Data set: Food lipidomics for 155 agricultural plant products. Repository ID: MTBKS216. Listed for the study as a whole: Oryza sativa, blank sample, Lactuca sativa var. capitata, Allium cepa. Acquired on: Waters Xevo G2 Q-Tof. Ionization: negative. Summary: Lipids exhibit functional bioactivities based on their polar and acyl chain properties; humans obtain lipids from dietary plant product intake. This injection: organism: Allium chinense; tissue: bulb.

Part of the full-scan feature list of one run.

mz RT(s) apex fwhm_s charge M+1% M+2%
743.551 278 1.2e3 7 - - -
180.840 278 1.1e3 2 - - -
695.468 279 2.3e3 20 - - -
768.557 279 8.3e2 1 - - -
197.810 279 8.6e2 5 - - -
176.843 280 1.4e3 14 - - -
581.526 280 5.1e3 3 - - -
100.933 280 2.2e3 12 - - -
598.515 280 2.0e3 4 - - -
367.358 281 1.2e3 2 - - -
571.496 281 1.4e3 2 1 48 71
695.471 281 3.3e3 9 1 46 -
599.521 281 1.2e3 2 1 39 -
672.467 281 1.4e3 9 - - -
582.527 282 2.8e3 3 - - -
697.472 282 1.2e3 3 - - -
848.602 282 7.5e2 2 - - -
828.585 284 7.0e2 2 1 58 -
697.483 284 1.5e3 14 - - -
673.484 284 1.0e3 8 - - -
158.975 285 1.9e3 15 - - -
831.588 286 7.7e2 4 - - -
826.559 287 9.8e2 7 - - -
828.584 287 7.1e2 3 - - -
671.466 287 2.8e3 46 - - -
673.476 288 1.2e3 6 1 24 -
696.473 288 1.2e3 4 - - -
860.651 289 1.3e3 1 - - -
197.809 289 8.4e2 8 - - -
877.648 289 7.8e2 3 1 37 -
672.466 290 1.4e3 9 - - -
180.839 290 1.2e3 16 - - -
120.058 292 8.8e2 2 - - -
1213.778 294 7.5e2 4 - - -
514.434 294 7.1e2 2 - - -
776.617 295 9.9e2 3 - - -
674.480 295 7.2e2 2 - - -
200.859 296 8.0e2 2 - - -
1212.785 296 8.0e2 2 - - -
1212.769 296 1.1e3 4 - - -
697.471 296 1.3e3 5 - - -
176.844 297 1.6e3 18 - - -
842.591 298 4.5e3 6 - - -
180.840 298 1.0e3 6 - - -
697.480 299 1.2e3 5 - - -
843.592 299 2.5e3 9 - - -
672.469 299 1.1e3 4 - - -
322.719 301 7.5e2 5 - - -
696.471 302 9.5e2 9 - - -
673.482 302 1.0e3 3 - - -
197.809 302 7.1e2 2 - - -
760.625 303 8.5e2 3 - - -
219.847 303 7.1e2 3 - - -
109.041 304 1.1e3 2 - - -
615.496 304 7.2e2 4 - - -
672.474 305 1.0e3 6 - - -
144.881 307 7.1e2 2 - - -
842.588 308 1.5e3 5 - - -
697.471 308 1.4e3 2 - - -
144.882 308 7.4e2 4 - - -
723.541 308 9.4e2 2 - - -
626.548 309 2.1e3 3 - - -
723.529 309 1.1e3 2 - - -
609.557 309 3.9e3 4 1 47 -
697.480 309 1.3e3 3 - - -
672.467 309 1.3e3 6 - - -
627.543 309 7.8e2 2 - - -
599.525 310 9.3e2 4 1 47 50
158.977 310 1.5e3 5 - - -
195.814 312 1.0e3 2 - - -
688.564 312 8.2e2 1 - - -
673.485 313 9.9e2 2 - - -
856.608 314 2.1e3 7 - - -
178.842 314 3.2e3 77 - - -
219.848 315 8.2e2 6 - - -
857.615 316 1.8e3 8 - - -
197.809 316 8.1e2 4 - - -
158.976 316 2.0e3 11 - - -
888.681 316 1.6e3 5 1 60 -
878.645 317 1.7e3 3 - - -
843.582 317 7.4e2 1 - - -
697.488 317 1.0e3 3 - - -
879.655 317 1.9e3 1 1 41 18
180.840 317 1.3e3 3 - - -
905.670 317 1.2e3 4 - - -
878.653 319 1.0e3 1 - - -
695.468 320 1.6e3 10 1 38 -
672.475 320 9.8e2 4 - - -
844.602 321 7.3e2 1 - - -
109.039 323 1.0e3 4 - - -
697.479 323 8.9e2 10 1 53 -
673.479 323 9.9e2 10 - - -
856.606 323 9.7e2 1 - - -
872.622 325 8.5e2 3 - - -
696.470 325 7.0e2 3 - - -
100.933 326 2.2e3 6 - - -
180.840 326 1.3e3 11 - - -
697.480 327 1.1e3 10 - - -
682.598 327 8.3e2 5 - - -
197.810 327 1.5e3 2 - - -
870.623 328 6.0e3 10 1 49 -
643.531 329 2.6e3 3 - - -
644.540 330 1.1e3 4 - - -
644.528 330 1.1e3 3 - - -
872.620 330 1.2e3 4 - - -
872.634 331 9.2e2 6 - - -
696.474 331 7.1e2 1 - - -
672.465 332 8.4e2 12 - - -
109.041 332 7.4e2 21 - - -
798.602 333 4.5e3 6 1 58 18
826.564 335 7.2e2 2 - - -
531.444 335 1.7e3 3 - - -
674.577 337 1.0e3 2 - - -
684.613 337 1.2e3 2 - - -
684.618 338 1.2e3 3 - - -
638.597 338 7.2e2 2 - - -
685.619 338 9.6e2 3 1 21 -
637.590 339 1.0e3 4 - - -
856.627 339 9.6e2 2 - - -
701.605 339 7.8e2 2 - - -
881.662 339 7.0e2 1 - - -
697.481 339 1.2e3 5 - - -
180.841 340 1.2e3 33 - - -
199.800 341 8.3e2 3 - - -
673.482 341 1.1e3 5 - - -
726.627 342 8.0e2 5 - - -
716.599 342 8.8e2 2 1 26 61
976.721 342 7.7e2 3 1 83 27
976.740 343 9.5e2 3 - - -
219.843 345 1.0e3 2 - - -
695.466 345 1.5e3 19 1 40 -
916.707 346 7.6e2 3 1 72 -
872.638 346 7.5e2 3 - - -
158.977 347 1.4e3 3 - - -
908.703 347 7.5e2 2 - - -
320.716 347 7.3e2 2 - - -
869.655 348 1.0e3 4 - - -
812.618 348 2.9e3 6 1 50 -
872.650 349 7.4e2 1 - - -
697.476 350 7.1e2 2 - - -
1007.731 350 7.2e2 5 - - -
831.625 350 1.0e3 1 - - -
872.638 350 8.0e2 7 - - -
673.478 351 7.5e2 9 - - -
180.837 351 1.1e3 3 - - -
745.646 352 9.6e2 2 - - -
697.485 352 7.6e2 1 - - -
115.002 352 7.9e2 1 - - -
831.638 353 1.7e3 4 1 82 -
728.646 353 1.1e3 2 - - -
857.651 353 9.1e2 4 - - -
870.641 354 1.0e3 2 - - -
697.484 354 7.4e2 3 - - -
176.844 355 1.9e3 38 - - -
197.809 355 9.8e2 4 - - -
710.632 355 3.6e3 4 1 46 -
727.628 355 1.3e3 5 1 73 -
322.718 355 7.2e2 2 - - -
700.605 356 1.3e3 4 1 38 -
697.477 356 7.4e2 4 - - -
824.611 356 1.0e3 4 1 65 -
602.520 356 7.1e2 1 - - -
671.565 356 1.4e3 5 1 51 -
711.633 356 1.3e3 5 1 48 -
873.643 357 2.3e3 6 1 54 59
900.659 358 1.3e3 6 - - -
876.655 358 7.8e2 3 - - -
883.669 358 8.4e3 6 1 72 22
602.508 358 7.3e2 4 1 32 -
874.639 359 1.3e3 6 - - -
197.809 361 1.2e3 3 - - -
845.650 361 1.5e3 5 - - -
846.663 362 8.2e2 6 - - -
826.636 363 6.9e3 7 1 53 18
858.653 363 1.2e3 5 - - -
857.653 363 8.4e2 5 - - -
144.883 363 7.1e2 10 - - -
559.475 365 1.4e4 6 1 38 8
158.976 365 1.8e3 43 - - -
622.470 365 1.1e3 4 - - -
197.809 365 9.1e2 6 - - -
672.471 365 8.6e2 11 - - -
719.459 366 1.5e3 4 1 70 -
729.641 366 2.0e3 4 1 55 -
704.624 367 9.2e2 4 - - -
730.635 367 8.6e2 5 - - -
712.649 368 4.1e3 6 1 57 -
702.615 368 1.6e3 4 1 60 -
849.639 370 4.0e3 6 1 76 58
876.660 371 1.6e3 7 1 49 -
859.668 371 1.7e4 6 1 62 21
299.200 373 7.0e2 5 - - -
886.679 375 1.2e3 2 - - -
697.483 375 8.5e2 4 - - -
695.467 376 1.1e3 8 1 34 -
875.660 376 1.1e3 4 - - -
671.468 376 1.4e3 10 - - -
477.469 377 1.8e3 5 - - -
885.683 378 2.9e3 5 - - -
599.500 378 1.6e3 2 - - -
